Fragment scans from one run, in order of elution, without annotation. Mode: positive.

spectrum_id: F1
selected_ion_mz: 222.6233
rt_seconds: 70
mz_array: [84.036, 84.071, 86.088, 98.974, 99.086, 101.064, 115.077, 116.978, 120.076, 121.079, 127.080, 128.087, 129.095, 129.132, 130.043, 134.091, 141.100, 147.097, 148.059, 150.091, 166.050, 166.084, 166.122, 171.122, 172.139, 173.068, 173.124, 174.126, 175.130, 177.102, 191.106, 196.108, 197.111, 198.047, 201.118, 219.756]
intensity_array: [97, 12, 53, 9, 9, 20, 20, 9, 16, 9, 8, 12, 36, 11, 100, 8, 8, 13, 10, 14, 10, 15, 16, 11, 9, 9, 82, 11, 8, 17, 12, 12, 8, 12, 32, 12]

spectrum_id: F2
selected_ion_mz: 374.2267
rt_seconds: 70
mz_array: [84.036, 84.073, 86.088, 87.092, 102.047, 116.065, 120.062, 129.095, 130.044, 136.071, 143.113, 147.071, 148.055, 173.126, 187.104, 188.107, 199.176, 200.182, 209.086, 219.131, 227.173, 228.176, 229.153, 233.126, 247.107, 261.141, 262.146, 374.225]
intensity_array: [4, 3, 100, 5, 4, 3, 2, 8, 4, 5, 2, 4, 16, 2, 3, 3, 86, 7, 3, 3, 52, 8, 4, 4, 2, 53, 4, 6]

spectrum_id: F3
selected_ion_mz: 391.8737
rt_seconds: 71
mz_array: [84.036, 84.072, 86.088, 102.048, 110.065, 116.066, 120.075, 129.095, 130.043, 130.097, 132.071, 147.071, 195.110, 199.103, 203.100, 208.106, 217.117, 218.129, 219.143, 226.115, 229.150, 230.137, 231.094, 234.117, 243.130, 244.127, 245.127, 246.124, 307.164, 349.185, 355.184, 358.191, 373.196, 380.192, 385.869, 386.202]
intensity_array: [16, 100, 53, 18, 7, 10, 34, 38, 13, 6, 9, 14, 6, 13, 6, 5, 58, 6, 10, 9, 7, 20, 5, 6, 6, 45, 11, 6, 8, 7, 23, 6, 13, 13, 12, 8]

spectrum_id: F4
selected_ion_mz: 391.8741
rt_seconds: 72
mz_array: [84.036, 84.072, 86.088, 102.047, 110.065, 116.062, 120.074, 129.096, 130.043, 132.072, 147.071, 167.111, 195.110, 197.124, 198.124, 199.104, 203.100, 209.088, 215.135, 217.114, 219.147, 226.078, 226.115, 230.132, 231.093, 243.139, 244.128, 245.125, 307.160, 344.186, 355.187, 358.189, 373.195, 380.195, 385.869, 386.205]
intensity_array: [28, 100, 95, 17, 7, 9, 35, 63, 12, 9, 20, 7, 7, 6, 6, 16, 9, 6, 7, 65, 10, 7, 13, 15, 12, 9, 48, 9, 8, 7, 20, 7, 11, 25, 16, 8]

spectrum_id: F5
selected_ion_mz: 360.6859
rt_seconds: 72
mz_array: [83.052, 84.036, 84.072, 86.088, 88.030, 110.064, 111.067, 116.064, 117.068, 129.096, 156.071, 166.055, 176.114, 181.057, 207.151, 209.087, 223.152, 226.115, 235.116, 239.143, 251.149, 253.126, 281.159, 289.156, 303.153, 305.171, 312.159, 337.150, 351.681, 352.171, 355.159, 360.685]
intensity_array: [3, 6, 13, 8, 3, 45, 4, 100, 5, 26, 4, 2, 7, 4, 2, 2, 3, 5, 4, 4, 5, 5, 3, 36, 14, 3, 4, 3, 4, 2, 6, 92]

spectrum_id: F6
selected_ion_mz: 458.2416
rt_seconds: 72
mz_array: [84.036, 84.072, 86.088, 87.092, 101.064, 116.064, 129.096, 131.112, 183.145, 185.089, 187.139, 199.176, 203.099, 204.102, 227.174, 229.153, 230.114, 239.148, 240.131, 242.145, 245.110, 246.114, 341.253, 343.200, 343.698, 344.143, 356.186, 356.686, 357.192, 360.686, 373.169, 391.723, 444.245, 449.732, 456.316, 458.244]
intensity_array: [4, 18, 56, 3, 3, 3, 24, 7, 2, 3, 3, 6, 100, 9, 3, 6, 2, 6, 6, 8, 19, 2, 5, 7, 3, 3, 7, 4, 4, 3, 4, 6, 3, 3, 8, 7]

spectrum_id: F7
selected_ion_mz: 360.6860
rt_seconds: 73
mz_array: [83.052, 84.036, 84.072, 86.088, 88.030, 93.037, 110.064, 111.066, 116.064, 117.066, 129.096, 130.099, 139.044, 139.080, 156.070, 166.056, 176.113, 178.128, 181.055, 184.102, 209.088, 223.151, 226.116, 235.115, 239.140, 251.146, 253.127, 281.160, 289.155, 303.154, 312.160, 337.152, 351.681, 352.175, 355.158, 360.685]
intensity_array: [5, 12, 27, 9, 3, 6, 74, 5, 100, 7, 45, 3, 2, 2, 6, 6, 16, 2, 6, 2, 3, 4, 10, 5, 4, 6, 6, 2, 31, 12, 6, 2, 2, 4, 6, 82]

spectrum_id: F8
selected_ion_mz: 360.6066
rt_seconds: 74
mz_array: [83.033, 84.018, 84.054, 86.069, 93.016, 95.032, 110.040, 111.043, 116.038, 117.041, 129.068, 143.082, 156.035, 166.020, 176.076, 181.017, 189.077, 209.042, 223.104, 226.065, 227.013, 234.071, 235.065, 239.090, 244.073, 251.092, 253.073, 289.093, 303.087, 305.102, 312.088, 337.075, 355.081]
intensity_array: [4, 7, 21, 7, 2, 2, 68, 4, 100, 5, 39, 2, 5, 5, 8, 5, 2, 3, 4, 8, 2, 2, 5, 4, 3, 6, 5, 41, 13, 2, 5, 3, 5]

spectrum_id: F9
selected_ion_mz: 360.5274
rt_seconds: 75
mz_array: [83.016, 83.998, 84.035, 86.050, 87.991, 92.995, 95.009, 110.016, 111.018, 116.013, 117.016, 129.039, 130.041, 139.020, 156.004, 165.984, 176.038, 180.978, 207.055, 208.997, 223.054, 226.016, 235.015, 239.035, 244.020, 251.039, 253.015, 281.035, 289.029, 303.020, 305.039, 312.023, 336.999, 352.020, 355.004]
intensity_array: [4, 10, 26, 11, 2, 3, 2, 69, 4, 100, 6, 47, 2, 2, 5, 5, 13, 6, 2, 3, 3, 8, 3, 3, 3, 4, 4, 2, 36, 14, 2, 6, 4, 2, 5]

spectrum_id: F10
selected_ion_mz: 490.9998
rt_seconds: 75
mz_array: [86.051, 100.972, 125.994, 135.973, 153.976, 170.997, 181.961, 182.963, 183.065, 229.051, 230.053, 245.932, 262.951, 263.954, 427.030, 491.001]
intensity_array: [2, 4, 2, 4, 2, 11, 31, 2, 4, 100, 12, 8, 21, 2, 5, 4]

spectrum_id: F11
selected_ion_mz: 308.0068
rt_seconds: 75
mz_array: [83.999, 84.036, 86.051, 102.003, 103.999, 111.038, 116.012, 129.039, 129.984, 130.041, 132.013, 132.966, 139.018, 144.015, 145.989, 149.986, 168.022, 177.020, 187.982, 199.017, 205.005, 206.003, 208.995, 211.014, 222.021, 240.025, 241.029, 247.004, 260.025, 261.025, 266.026, 275.012, 284.015, 285.018, 286.014, 291.053]
intensity_array: [54, 48, 13, 11, 52, 5, 7, 100, 11, 7, 8, 13, 7, 6, 12, 21, 7, 8, 32, 6, 28, 6, 18, 11, 24, 44, 7, 9, 7, 5, 7, 36, 52, 11, 5, 6]

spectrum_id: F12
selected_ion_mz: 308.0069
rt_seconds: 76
mz_array: [84.000, 84.035, 86.051, 102.001, 103.999, 111.038, 116.012, 118.006, 129.002, 129.039, 129.985, 131.016, 132.017, 139.018, 145.991, 149.987, 150.017, 159.019, 179.036, 187.984, 188.987, 199.016, 205.003, 206.006, 208.996, 211.023, 222.022, 227.008, 240.023, 241.027, 247.002, 268.008, 275.015, 284.016, 285.015, 306.005]
intensity_array: [38, 71, 13, 12, 42, 12, 19, 13, 7, 100, 17, 7, 8, 17, 23, 32, 7, 11, 7, 45, 10, 12, 37, 8, 16, 12, 21, 7, 52, 8, 12, 8, 20, 58, 7, 15]

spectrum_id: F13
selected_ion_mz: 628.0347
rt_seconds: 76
mz_array: [84.035, 86.052, 101.055, 104.000, 105.002, 115.029, 129.040, 130.023, 141.033, 147.042, 155.008, 173.014, 182.992, 199.017, 209.031, 226.052, 227.001, 238.012, 244.056, 245.057, 313.976, 314.981, 315.061, 344.029, 384.980, 431.023, 628.035]
intensity_array: [2, 1, 1, 13, 1, 1, 5, 4, 1, 7, 2, 1, 1, 1, 1, 3, 1, 2, 21, 2, 6, 1, 2, 3, 1, 1, 100]

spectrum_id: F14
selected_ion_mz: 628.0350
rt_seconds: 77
mz_array: [84.035, 101.056, 104.000, 105.001, 110.015, 129.040, 130.023, 141.035, 147.043, 148.048, 155.008, 169.017, 175.011, 182.991, 185.003, 199.015, 209.032, 220.011, 226.052, 226.999, 238.011, 244.055, 245.057, 285.992, 313.976, 314.980, 315.063, 316.064, 344.030, 384.982, 431.025, 628.035]
intensity_array: [4, 1, 12, 1, 1, 4, 4, 1, 8, 1, 3, 1, 1, 2, 1, 1, 1, 1, 3, 1, 2, 23, 3, 1, 7, 1, 1, 1, 4, 1, 1, 100]

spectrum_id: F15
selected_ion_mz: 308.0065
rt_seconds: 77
mz_array: [83.999, 84.036, 85.038, 86.050, 102.001, 103.999, 110.015, 116.012, 118.007, 129.039, 129.986, 130.004, 130.044, 132.966, 139.019, 145.990, 149.986, 150.022, 158.009, 159.009, 171.016, 177.019, 187.984, 195.019, 199.016, 205.001, 208.996, 211.020, 222.024, 240.026, 244.979, 247.001, 268.008, 275.013, 284.015, 306.005]
intensity_array: [31, 63, 7, 12, 7, 39, 7, 15, 11, 100, 10, 10, 10, 9, 13, 9, 29, 6, 8, 6, 9, 9, 50, 7, 6, 37, 15, 8, 25, 50, 6, 15, 6, 23, 57, 9]

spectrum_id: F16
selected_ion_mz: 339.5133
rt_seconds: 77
mz_array: [83.999, 84.039, 86.051, 95.012, 101.016, 110.016, 115.028, 129.988, 147.006, 148.011, 160.995, 161.991, 164.999, 171.969, 173.049, 179.992, 188.991, 189.973, 190.976, 192.983, 193.988, 216.974, 217.961, 226.999, 228.000, 234.975, 235.981, 244.019, 258.967, 266.005, 293.987, 303.968, 304.969, 321.973, 322.967, 322.995]
intensity_array: [9, 3, 10, 3, 4, 9, 4, 19, 31, 4, 4, 6, 23, 7, 3, 3, 13, 58, 5, 11, 3, 16, 4, 23, 3, 100, 10, 27, 7, 4, 10, 42, 4, 35, 7, 4]

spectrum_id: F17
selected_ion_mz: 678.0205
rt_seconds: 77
mz_array: [129.986, 147.006, 161.990, 164.999, 167.950, 171.971, 188.990, 189.973, 190.977, 192.982, 216.974, 217.958, 218.983, 227.002, 234.976, 235.979, 244.018, 245.021, 258.966, 286.949, 293.988, 303.968, 304.969, 321.971, 322.974, 331.997, 389.020, 407.024, 417.002, 418.002, 435.006, 436.008, 678.020]
intensity_array: [2, 6, 1, 5, 1, 2, 8, 20, 3, 6, 10, 4, 1, 1, 56, 6, 19, 2, 1, 1, 9, 38, 6, 22, 4, 4, 5, 5, 7, 1, 23, 4, 100]

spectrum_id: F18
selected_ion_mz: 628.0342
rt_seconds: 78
mz_array: [84.035, 101.053, 104.000, 105.003, 115.029, 116.011, 129.040, 130.022, 141.034, 147.042, 155.009, 169.020, 173.013, 182.989, 199.014, 200.996, 209.033, 220.008, 226.050, 227.001, 227.040, 229.016, 238.012, 244.055, 245.058, 285.993, 295.000, 313.975, 314.979, 315.061, 344.026, 384.984, 628.034]
intensity_array: [2, 1, 13, 1, 1, 1, 4, 5, 1, 8, 3, 1, 1, 1, 1, 1, 1, 1, 3, 1, 1, 1, 2, 28, 3, 1, 1, 6, 1, 2, 3, 2, 100]

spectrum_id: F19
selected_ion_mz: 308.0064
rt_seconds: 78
mz_array: [83.999, 84.035, 85.040, 86.050, 102.000, 103.999, 110.016, 116.013, 118.005, 129.040, 130.020, 132.014, 132.966, 139.021, 145.990, 149.987, 171.013, 177.017, 181.012, 187.985, 195.019, 199.017, 205.003, 206.007, 208.996, 211.016, 220.014, 220.997, 222.025, 227.010, 240.025, 247.001, 275.018, 284.016, 285.023, 306.010]
intensity_array: [36, 55, 7, 18, 15, 48, 6, 12, 7, 100, 7, 6, 10, 10, 9, 41, 12, 8, 7, 32, 9, 12, 47, 15, 16, 13, 9, 8, 29, 7, 47, 24, 19, 74, 8, 16]

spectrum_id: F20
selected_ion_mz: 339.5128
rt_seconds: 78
mz_array: [83.998, 84.037, 86.050, 101.021, 110.016, 115.029, 116.015, 120.022, 129.044, 129.986, 136.013, 147.007, 164.999, 166.009, 171.969, 173.987, 188.986, 189.974, 190.976, 191.026, 192.982, 216.972, 217.960, 227.001, 234.977, 235.977, 244.019, 245.027, 258.966, 266.004, 275.985, 293.986, 303.969, 304.968, 321.972, 322.970]
intensity_array: [12, 8, 22, 7, 20, 10, 5, 8, 7, 17, 5, 24, 28, 5, 9, 5, 9, 44, 9, 5, 9, 18, 5, 26, 100, 12, 40, 11, 9, 5, 5, 9, 54, 7, 66, 5]

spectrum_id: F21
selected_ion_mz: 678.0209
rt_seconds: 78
mz_array: [110.016, 129.987, 147.006, 165.000, 166.002, 167.950, 171.971, 173.982, 188.990, 189.974, 190.976, 192.982, 216.974, 217.959, 227.000, 234.976, 235.978, 244.018, 245.021, 258.967, 293.989, 294.988, 302.000, 303.968, 304.969, 321.971, 322.976, 331.998, 389.020, 407.024, 417.003, 418.004, 435.006, 436.011, 674.992, 678.020]
intensity_array: [3, 4, 10, 7, 1, 2, 2, 1, 9, 26, 3, 5, 12, 4, 2, 72, 10, 23, 3, 3, 11, 2, 3, 45, 6, 29, 4, 5, 4, 6, 6, 1, 20, 4, 2, 100]

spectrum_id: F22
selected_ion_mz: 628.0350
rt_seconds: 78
mz_array: [83.999, 84.035, 103.999, 120.021, 127.026, 129.039, 130.023, 141.033, 147.043, 155.009, 166.005, 169.017, 182.991, 185.006, 187.023, 199.015, 220.008, 226.051, 227.000, 227.038, 229.017, 238.009, 244.055, 245.057, 294.998, 295.998, 313.978, 314.982, 315.065, 315.975, 344.028, 384.985, 431.024, 628.034]
intensity_array: [1, 2, 12, 1, 1, 3, 3, 1, 6, 1, 1, 1, 2, 1, 1, 1, 1, 3, 1, 1, 1, 1, 22, 3, 1, 1, 6, 1, 1, 1, 4, 1, 1, 100]

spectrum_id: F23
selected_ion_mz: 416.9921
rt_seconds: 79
mz_array: [84.033, 86.050, 125.010, 129.991, 132.017, 143.050, 144.012, 159.017, 169.053, 169.982, 171.036, 183.064, 197.038, 198.038, 211.049, 219.035, 229.049, 245.023, 247.016, 256.030, 257.031, 282.093, 284.011, 285.014, 294.997, 298.045, 302.963, 303.967, 310.073, 316.045, 317.047, 319.982, 320.984, 414.990, 415.071, 416.990]
intensity_array: [6, 30, 31, 7, 10, 11, 19, 65, 24, 10, 7, 37, 50, 6, 21, 14, 13, 6, 13, 75, 9, 6, 80, 7, 7, 6, 35, 7, 15, 100, 11, 56, 11, 6, 80, 87]

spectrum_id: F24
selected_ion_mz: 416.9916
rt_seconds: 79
mz_array: [86.050, 110.015, 125.009, 130.002, 132.016, 143.051, 144.011, 156.002, 159.016, 169.054, 169.981, 183.064, 184.065, 185.081, 197.038, 205.027, 211.048, 213.063, 219.033, 229.047, 245.015, 247.017, 256.029, 257.029, 284.012, 285.013, 302.962, 303.965, 310.073, 316.044, 317.049, 319.981, 320.984, 414.995, 415.070, 416.992]
intensity_array: [32, 6, 26, 9, 12, 5, 15, 5, 57, 28, 7, 25, 5, 7, 45, 5, 35, 7, 9, 13, 5, 12, 67, 11, 71, 13, 36, 10, 22, 86, 14, 60, 8, 7, 83, 100]

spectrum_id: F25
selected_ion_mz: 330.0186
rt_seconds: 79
mz_array: [83.999, 84.035, 86.050, 87.991, 102.004, 105.995, 110.016, 112.031, 116.011, 129.002, 129.040, 129.986, 136.007, 140.998, 150.977, 169.017, 188.017, 197.039, 198.041, 198.979, 201.032, 211.011, 213.024, 215.042, 215.064, 219.033, 222.027, 225.022, 227.000, 240.023, 261.020, 271.047, 310.990, 312.014, 313.024, 327.971]
intensity_array: [23, 8, 54, 7, 3, 65, 8, 5, 7, 3, 14, 4, 3, 6, 3, 3, 5, 100, 14, 3, 3, 6, 4, 3, 5, 6, 4, 19, 3, 4, 3, 5, 3, 14, 4, 4]

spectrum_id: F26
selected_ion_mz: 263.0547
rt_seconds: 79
mz_array: [84.001, 84.033, 86.050, 89.028, 98.012, 102.000, 103.999, 110.017, 118.991, 129.039, 130.025, 132.038, 136.012, 141.036, 147.042, 148.982, 157.059, 158.061, 167.041, 169.052, 171.034, 183.002, 185.046, 186.044, 198.041, 215.040, 217.044, 218.044, 226.051, 227.011, 229.044, 235.010, 244.014, 244.056, 245.059, 251.037]
intensity_array: [4, 12, 100, 4, 14, 3, 75, 7, 4, 13, 5, 6, 12, 3, 10, 5, 53, 4, 3, 4, 16, 3, 16, 5, 9, 7, 8, 4, 7, 10, 4, 4, 5, 65, 18, 4]

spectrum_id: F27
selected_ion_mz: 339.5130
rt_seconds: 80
mz_array: [83.016, 83.998, 84.035, 86.051, 110.017, 115.029, 116.011, 120.022, 121.027, 129.041, 129.984, 130.022, 147.006, 147.988, 164.999, 170.991, 176.005, 179.989, 188.990, 189.972, 190.974, 192.984, 193.987, 216.972, 226.998, 234.975, 235.972, 244.019, 244.056, 245.022, 287.985, 293.990, 303.967, 304.968, 321.974, 322.970]
intensity_array: [7, 8, 5, 29, 18, 7, 7, 7, 6, 11, 13, 5, 25, 5, 25, 6, 5, 7, 17, 41, 9, 10, 5, 15, 21, 100, 9, 32, 15, 6, 6, 10, 31, 10, 30, 12]

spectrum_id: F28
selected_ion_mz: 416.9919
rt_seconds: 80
mz_array: [86.050, 87.053, 110.015, 125.010, 129.039, 132.016, 144.013, 159.016, 160.021, 169.054, 169.982, 171.031, 183.064, 197.038, 198.042, 211.048, 213.061, 219.032, 229.048, 247.016, 256.029, 257.032, 270.061, 284.012, 285.016, 298.047, 302.962, 310.073, 311.075, 316.045, 317.048, 319.982, 320.985, 414.998, 415.071, 416.992]
intensity_array: [32, 7, 5, 30, 4, 7, 18, 46, 5, 20, 7, 7, 22, 54, 6, 22, 5, 10, 17, 10, 75, 14, 5, 82, 12, 6, 41, 15, 5, 92, 19, 69, 9, 11, 84, 100]

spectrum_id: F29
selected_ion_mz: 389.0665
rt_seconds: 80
mz_array: [84.000, 84.036, 86.050, 87.053, 116.011, 120.006, 129.038, 129.985, 131.018, 143.049, 147.005, 157.024, 165.977, 171.033, 172.033, 173.013, 173.051, 187.020, 201.031, 215.039, 217.038, 219.034, 225.055, 229.051, 230.035, 230.052, 242.078, 244.018, 258.030, 270.061, 276.032, 307.030, 355.028, 371.065, 373.032, 389.067]
intensity_array: [8, 6, 79, 7, 6, 17, 43, 7, 9, 9, 11, 19, 6, 57, 7, 8, 6, 16, 6, 8, 7, 51, 14, 100, 21, 18, 11, 44, 16, 66, 21, 7, 18, 8, 10, 38]

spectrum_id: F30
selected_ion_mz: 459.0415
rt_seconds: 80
mz_array: [84.000, 86.050, 102.004, 110.016, 120.019, 170.039, 197.039, 199.024, 215.041, 217.019, 218.022, 243.023, 244.020, 245.003]
intensity_array: [2, 19, 4, 2, 4, 2, 3, 2, 12, 100, 9, 6, 10, 5]

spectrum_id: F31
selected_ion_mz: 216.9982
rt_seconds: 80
mz_array: [83.999, 114.996, 126.992, 127.987, 130.005, 143.004, 144.012, 144.096, 145.015, 146.964, 216.996]
intensity_array: [2, 4, 2, 3, 4, 4, 100, 2, 14, 2, 19]

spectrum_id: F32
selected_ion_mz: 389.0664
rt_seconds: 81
mz_array: [84.035, 86.050, 87.051, 101.998, 110.014, 116.012, 120.007, 129.039, 143.049, 147.007, 154.014, 157.023, 159.005, 171.033, 173.014, 173.047, 187.021, 201.033, 219.033, 220.040, 225.058, 229.051, 230.034, 230.052, 242.077, 244.018, 245.023, 258.025, 270.060, 271.066, 276.030, 307.028, 355.031, 371.065, 373.032, 389.067]
intensity_array: [12, 100, 6, 7, 8, 10, 29, 49, 16, 13, 11, 36, 7, 87, 9, 7, 10, 18, 71, 8, 18, 91, 23, 19, 16, 35, 12, 21, 93, 8, 45, 9, 18, 17, 19, 31]

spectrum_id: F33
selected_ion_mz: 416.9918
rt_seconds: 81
mz_array: [86.050, 120.022, 125.010, 129.038, 130.002, 132.016, 141.996, 143.051, 144.011, 156.003, 159.017, 169.054, 169.982, 183.064, 185.080, 197.037, 198.038, 211.047, 213.063, 219.035, 229.051, 247.018, 256.029, 257.031, 284.012, 285.014, 302.961, 310.076, 316.044, 317.045, 319.982, 320.982, 397.070, 414.996, 415.070, 416.992]
intensity_array: [26, 4, 33, 6, 10, 11, 6, 5, 12, 10, 62, 19, 12, 26, 5, 47, 5, 25, 5, 11, 28, 6, 78, 9, 80, 14, 46, 15, 85, 12, 69, 14, 5, 9, 82, 100]

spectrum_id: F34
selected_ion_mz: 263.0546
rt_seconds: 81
mz_array: [83.997, 84.036, 86.050, 87.052, 103.999, 106.993, 107.996, 119.994, 120.020, 125.010, 125.993, 129.038, 130.024, 132.038, 136.011, 137.010, 147.041, 155.007, 157.059, 158.061, 170.995, 171.029, 172.032, 185.042, 187.986, 197.034, 198.038, 199.016, 215.035, 216.044, 226.047, 234.021, 244.055, 245.053, 251.036, 261.004]
intensity_array: [10, 15, 100, 5, 55, 13, 7, 6, 7, 5, 7, 11, 10, 9, 49, 11, 28, 15, 85, 6, 5, 15, 5, 14, 6, 10, 5, 5, 13, 7, 8, 5, 71, 9, 5, 9]

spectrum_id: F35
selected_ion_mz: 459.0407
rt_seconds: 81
mz_array: [83.996, 86.050, 102.002, 110.012, 120.022, 129.040, 129.988, 156.005, 197.039, 199.015, 203.011, 215.039, 217.019, 218.022, 219.035, 243.026, 244.020, 245.005]
intensity_array: [3, 12, 5, 2, 3, 2, 2, 2, 2, 3, 2, 14, 100, 9, 2, 3, 7, 3]

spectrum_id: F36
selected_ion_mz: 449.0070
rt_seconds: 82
mz_array: [86.050, 103.999, 105.002, 110.016, 116.012, 130.022, 139.019, 140.998, 157.024, 159.002, 175.026, 183.062, 185.006, 186.008, 187.057, 203.009, 204.012, 205.009, 211.048, 215.039, 232.993, 247.000, 248.002, 270.989, 271.981, 288.009, 306.010, 315.991, 316.993, 317.988, 333.994, 334.997, 348.003, 431.003, 447.034, 449.008]
intensity_array: [7, 100, 3, 4, 56, 23, 3, 8, 7, 4, 18, 6, 65, 6, 4, 69, 5, 4, 3, 5, 6, 96, 13, 4, 4, 3, 3, 82, 11, 3, 18, 4, 3, 5, 4, 7]

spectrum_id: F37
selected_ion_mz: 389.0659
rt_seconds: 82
mz_array: [83.998, 84.034, 86.050, 102.002, 120.005, 129.038, 143.050, 145.029, 147.006, 157.022, 159.003, 171.033, 172.035, 187.021, 201.035, 215.043, 217.019, 219.036, 220.034, 225.056, 229.051, 230.036, 242.076, 243.020, 244.019, 245.018, 256.015, 258.030, 270.059, 271.061, 276.031, 355.028, 371.061, 373.018, 373.032, 389.066]
intensity_array: [10, 7, 100, 6, 36, 48, 7, 8, 14, 32, 9, 96, 6, 12, 8, 6, 8, 68, 6, 22, 78, 20, 13, 7, 47, 17, 7, 18, 92, 14, 30, 15, 22, 6, 6, 32]

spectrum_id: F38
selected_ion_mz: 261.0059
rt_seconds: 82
mz_array: [83.998, 84.035, 86.050, 87.051, 98.009, 104.000, 106.994, 107.997, 113.012, 113.999, 118.008, 118.992, 129.038, 130.022, 132.037, 136.009, 137.011, 138.014, 146.974, 147.042, 152.993, 154.000, 155.006, 156.007, 157.059, 169.985, 171.034, 185.044, 187.984, 188.022, 197.036, 233.021, 243.021, 244.054, 245.059, 261.005]
intensity_array: [2, 3, 15, 2, 6, 7, 39, 4, 7, 3, 3, 2, 3, 2, 3, 35, 3, 2, 5, 4, 2, 10, 14, 2, 18, 3, 3, 2, 2, 3, 3, 9, 4, 16, 2, 100]

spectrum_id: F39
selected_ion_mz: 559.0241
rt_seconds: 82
mz_array: [86.050, 129.986, 147.006, 227.002, 244.018, 245.021, 298.004, 347.985, 357.055, 559.022]
intensity_array: [9, 5, 10, 3, 100, 13, 3, 2, 5, 8]

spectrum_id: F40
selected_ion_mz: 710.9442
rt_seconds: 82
mz_array: [110.016, 139.020, 167.004, 182.992, 194.984, 197.000, 199.017, 203.009, 210.026, 224.001, 227.000, 229.015, 244.019, 250.006, 268.008, 277.990, 295.991, 321.010, 326.020, 344.027, 345.032, 348.992, 367.920, 413.019, 414.024, 449.009, 477.977, 510.950, 575.922, 593.920, 595.008, 596.011, 613.011, 614.013, 692.947, 710.945]
intensity_array: [6, 18, 38, 10, 6, 8, 15, 8, 12, 8, 18, 11, 6, 8, 10, 5, 34, 23, 7, 37, 8, 7, 9, 35, 9, 9, 8, 8, 16, 10, 48, 11, 65, 21, 16, 100]

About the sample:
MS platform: maXis
Study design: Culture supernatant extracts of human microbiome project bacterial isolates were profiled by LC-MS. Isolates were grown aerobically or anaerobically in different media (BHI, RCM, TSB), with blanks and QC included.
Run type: blank
Method: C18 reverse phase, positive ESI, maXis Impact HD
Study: HMP cultures full set
Tags: bacteria, cultures, gut
Repository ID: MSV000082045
